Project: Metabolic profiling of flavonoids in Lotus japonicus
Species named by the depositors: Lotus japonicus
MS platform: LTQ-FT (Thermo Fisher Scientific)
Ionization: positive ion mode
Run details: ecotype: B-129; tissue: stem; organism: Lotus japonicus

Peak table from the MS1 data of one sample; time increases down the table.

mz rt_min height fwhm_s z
623.2009 32.72 2.5e4 11 1
410.2039 32.73 8.1e4 10 1
857.2768 32.73 4.3e4 7 1
922.2683 32.73 2.6e4 8 1
463.1808 32.75 4.3e4 9 1
441.1988 32.75 3.4e4 10 -
458.2255 32.76 5.8e4 8 1
591.2080 32.76 4.5e4 9 1
267.2371 32.76 3.6e4 12 -
586.2526 32.78 6.4e4 9 1
250.2104 32.78 4.9e4 6 -
494.1504 32.78 3.8e4 8 1
376.0342 32.79 2.7e4 35 -
649.1411 32.82 4.5e4 11 1
295.2685 32.84 7.6e4 5 -
495.2097 32.86 5.3e4 9 1
517.1917 32.86 2.2e4 10 -
914.2624 32.87 6.4e4 8 1
284.2079 32.87 3.6e4 11 -
512.2364 32.87 3.1e4 8 1
481.1363 32.89 7.1e4 11 1
271.1853 32.89 2.2e4 8 -
515.1785 32.93 2.3e4 7 -
668.2798 32.95 5.8e4 9 1
527.1721 32.95 3.0e4 11 -
651.2533 32.97 4.2e4 8 1
673.2353 32.98 3.6e4 7 1
467.1182 32.98 2.8e4 10 -
475.1469 33.00 9.5e4 9 1
492.1736 33.00 2.7e4 10 -
497.1290 33.00 2.1e4 8 -
445.1361 33.01 1.2e5 10 1
272.1925 33.01 6.6e4 39 -
462.1628 33.01 3.8e4 9 -
749.2315 33.03 2.7e4 10 1
709.2381 33.04 1.1e5 9 1
250.2104 33.04 5.2e4 17 -
744.2756 33.04 4.3e4 10 1
267.2371 33.04 3.6e4 9 -
297.5849 33.06 4.9e4 9 2
